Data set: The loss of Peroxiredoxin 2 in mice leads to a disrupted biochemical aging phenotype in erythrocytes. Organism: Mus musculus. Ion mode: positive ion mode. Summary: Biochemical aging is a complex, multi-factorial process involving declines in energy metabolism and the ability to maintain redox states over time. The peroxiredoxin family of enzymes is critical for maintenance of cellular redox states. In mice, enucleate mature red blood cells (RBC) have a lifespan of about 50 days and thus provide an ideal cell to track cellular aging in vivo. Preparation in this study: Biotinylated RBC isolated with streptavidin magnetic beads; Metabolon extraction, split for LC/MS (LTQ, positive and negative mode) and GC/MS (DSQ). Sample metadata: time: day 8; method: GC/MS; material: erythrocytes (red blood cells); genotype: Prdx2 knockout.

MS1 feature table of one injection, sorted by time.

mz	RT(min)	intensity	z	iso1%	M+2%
59.1	14.22	8.8e4	-	-	-
192.1	14.22	6.5e4	-	-	-
280.6	14.23	1.5e5	-	-	-
205.2	14.23	8.0e4	-	-	-
268.0	14.23	6.6e4	-	-	-
134.1	14.24	6.1e4	-	-	-
325.1	14.24	1.2e5	-	-	-
95.1	14.24	8.4e4	-	-	-
429.5	14.24	6.5e4	-	-	-
203.2	14.25	7.1e4	-	-	-
327.1	14.25	1.2e5	-	-	-
79.2	14.25	5.7e4	-	-	-
177.1	14.26	8.5e4	-	-	-
130.9	14.26	8.5e4	-	-	-
96.9	14.26	6.7e4	-	-	-
96.0	14.27	1.5e5	-	-	-
95.1	14.27	1.0e5	-	-	-
210.2	14.27	6.6e4	-	-	-
340.3	14.28	1.0e5	-	-	-
324.6	14.28	7.5e4	-	-	-
148.9	14.28	7.1e4	-	-	-
133.3	14.28	8.8e4	-	-	-
133.0	14.29	1.8e5	-	-	-
415.1	14.29	7.5e4	-	-	-
430.2	14.29	6.9e4	-	-	-
146.2	14.29	8.8e4	-	-	-
249.1	14.29	6.1e4	-	-	-
132.6	14.30	1.6e5	-	-	-
55.1	14.30	8.7e4	-	-	-
204.6	14.30	6.4e4	-	-	-
77.3	14.30	6.0e4	-	-	-
117.7	14.30	5.8e4	-	-	-
354.8	14.30	7.4e4	-	-	-
66.9	14.30	7.0e4	-	-	-
250.9	14.30	6.1e4	-	-	-
129.0	14.31	7.5e4	-	-	-
119.0	14.31	6.1e4	-	-	-
71.0	14.31	9.6e4	-	-	-
253.2	14.31	7.6e4	-	-	-
93.1	14.31	6.8e4	-	-	-
197.2	14.31	5.8e4	-	-	-
280.3	14.31	1.1e5	-	-	-
222.2	14.32	7.2e4	-	-	-
265.2	14.33	1.3e5	-	-	-
329.1	14.33	8.0e4	-	-	-
326.0	14.33	8.5e4	-	-	-
356.1	14.33	6.8e4	-	-	-
81.1	14.33	6.1e4	-	-	-
268.1	14.33	5.7e4	-	-	-
149.1	14.34	1.2e5	-	-	-
299.2	14.34	1.1e5	-	-	-
190.4	14.34	9.7e4	-	-	-
266.7	14.34	1.6e5	-	-	-
430.6	14.34	6.3e4	-	-	-
146.6	14.35	1.1e5	-	-	-
145.9	14.35	7.8e4	-	-	-
264.9	14.35	5.7e4	-	-	-
221.2	14.35	1.6e5	-	-	-
160.9	14.35	6.0e4	-	-	-
95.3	14.36	9.0e4	-	-	-
205.7	14.36	1.2e5	-	-	-
298.9	14.36	8.1e4	-	-	-
295.1	14.36	7.0e4	-	-	-
205.3	14.37	1.8e5	-	-	-
76.8	14.37	9.8e4	-	-	-
190.8	14.37	2.4e5	-	-	-
340.6	14.37	1.4e5	-	-	-
135.1	14.37	1.1e5	-	-	-
401.1	14.37	7.6e4	-	-	-
266.1	14.37	6.4e4	-	-	-
280.4	14.38	1.5e5	-	-	-
72.1	14.38	1.2e5	-	-	-
71.1	14.38	6.6e4	-	-	-
76.0	14.38	5.9e4	-	-	-
133.5	14.39	7.9e4	-	-	-
266.5	14.39	6.2e4	-	-	-
68.4	14.39	5.9e4	-	-	-
249.1	14.39	9.4e4	-	-	-
299.2	14.40	1.1e5	-	-	-
315.3	14.40	8.1e4	-	-	-
145.3	14.40	7.4e4	-	-	-
169.2	14.40	6.5e4	-	-	-
114.7	14.40	6.1e4	-	-	-
325.2	14.40	1.5e5	-	-	-
71.5	14.40	8.8e4	-	-	-
165.2	14.40	6.3e4	-	-	-
326.2	14.40	6.1e4	-	-	-
80.9	14.40	6.0e4	-	-	-
55.1	14.40	8.5e4	-	-	-
95.2	14.41	8.5e4	-	-	-
176.7	14.41	6.1e4	-	-	-
205.9	14.42	1.6e5	-	-	-
269.1	14.42	7.4e4	-	-	-
117.0	14.42	6.6e4	-	-	-
415.1	14.42	6.6e4	1	43	-
178.9	14.42	6.2e4	-	-	-
149.3	14.42	6.1e4	-	-	-
205.2	14.43	1.1e5	-	-	-
415.3	14.43	1.0e5	1	28	-
131.1	14.43	8.0e4	-	-	-
69.1	14.43	7.6e4	-	-	-
192.9	14.43	1.5e5	-	-	-
77.1	14.43	9.8e4	-	-	-
430.2	14.43	9.8e4	-	-	-
401.1	14.43	5.9e4	-	-	-
118.5	14.43	8.1e4	-	-	-
203.1	14.44	6.2e4	-	-	-
176.1	14.44	6.7e4	-	-	-
295.2	14.44	6.1e4	-	-	-
135.2	14.45	1.0e5	-	-	-
356.2	14.45	5.9e4	-	-	-
326.8	14.45	1.0e5	-	-	-
265.2	14.45	8.4e4	-	-	-
96.5	14.45	7.7e4	-	-	-
93.1	14.45	6.8e4	-	-	-
431.1	14.46	7.5e4	-	-	-
489.2	14.46	7.4e4	-	-	-
128.9	14.46	6.4e4	-	-	-
280.4	14.46	9.3e4	-	-	-
220.3	14.46	6.1e4	-	-	-
205.5	14.47	1.2e5	-	-	-
134.2	14.47	5.8e4	-	-	-
71.2	14.48	6.4e4	-	-	-
145.4	14.48	6.0e4	-	-	-
250.2	14.48	8.1e4	-	-	-
95.2	14.48	7.9e4	-	-	-
146.2	14.48	7.3e4	-	-	-
340.5	14.49	1.4e5	-	-	-
119.0	14.49	6.7e4	-	-	-
71.8	14.49	6.2e4	-	-	-
429.7	14.49	6.1e4	-	-	-
313.4	14.50	6.2e4	-	-	-
429.1	14.50	1.4e5	-	-	-
205.0	14.50	1.2e5	-	-	-
326.0	14.50	6.5e4	-	-	-
298.9	14.50	6.9e4	-	-	-
210.2	14.50	6.0e4	-	-	-
132.7	14.51	8.2e4	-	-	-
133.4	14.51	6.8e4	-	-	-
190.1	14.51	6.8e4	-	-	-
134.6	14.51	1.0e5	-	-	-
223.1	14.51	6.7e4	-	-	-
95.6	14.52	2.1e5	-	-	-
343.2	14.52	8.8e4	-	-	-
146.2	14.52	7.3e4	-	-	-
206.3	14.53	2.6e5	-	-	-
221.3	14.53	1.1e5	-	-	-
129.2	14.53	8.9e4	-	-	-
415.2	14.53	7.6e4	1	36	-
249.0	14.53	7.2e4	-	-	-
190.4	14.53	6.5e4	-	-	-
356.2	14.53	7.9e4	-	-	-
340.1	14.53	6.8e4	-	-	-
268.0	14.53	6.2e4	-	-	-
93.0	14.53	7.4e4	-	-	-
329.1	14.53	6.1e4	-	-	-
77.1	14.54	9.4e4	-	-	-
72.3	14.54	2.1e5	-	-	-
190.1	14.54	9.0e4	-	-	-
96.9	14.55	1.1e5	-	-	-
135.2	14.55	8.0e4	-	-	-
266.2	14.55	1.2e5	-	-	-
81.1	14.55	7.0e4	-	-	-
251.1	14.55	7.7e4	-	-	-
66.1	14.55	5.9e4	-	-	-
132.2	14.56	9.4e4	-	-	-
191.1	14.56	2.3e5	-	-	-
71.4	14.56	9.2e4	-	-	-
194.1	14.56	6.3e4	-	-	-
192.3	14.57	1.5e5	-	-	-
253.1	14.57	6.1e4	-	-	-
145.5	14.57	7.4e4	-	-	-
81.0	14.58	8.2e4	-	-	-
264.7	14.58	7.9e4	1	27	-
265.2	14.58	1.2e5	1	18	-
343.0	14.58	1.2e5	-	-	-
91.2	14.58	5.9e4	-	-	-
189.2	14.58	5.8e4	-	-	-
221.1	14.59	1.4e5	-	-	-
250.9	14.59	9.1e4	-	-	-
195.2	14.59	7.8e4	-	-	-
163.1	14.59	7.6e4	-	-	-
280.2	14.59	7.6e4	-	-	-
204.3	14.59	6.2e4	-	-	-
192.0	14.59	9.0e4	-	-	-
71.0	14.59	6.7e4	-	-	-
105.0	14.59	5.8e4	-	-	-
193.5	14.60	9.4e4	-	-	-
77.1	14.60	8.7e4	-	-	-
66.0	14.60	7.0e4	-	-	-
221.4	14.61	9.6e4	-	-	-
415.2	14.61	9.4e4	-	-	-
356.2	14.61	7.5e4	-	-	-
340.6	14.62	1.3e5	-	-	-
210.2	14.62	8.1e4	-	-	-
118.3	14.62	7.3e4	-	-	-
177.1	14.62	9.8e4	-	-	-
326.0	14.62	6.2e4	-	-	-
145.9	14.62	9.2e4	-	-	-
279.4	14.62	7.0e4	-	-	-
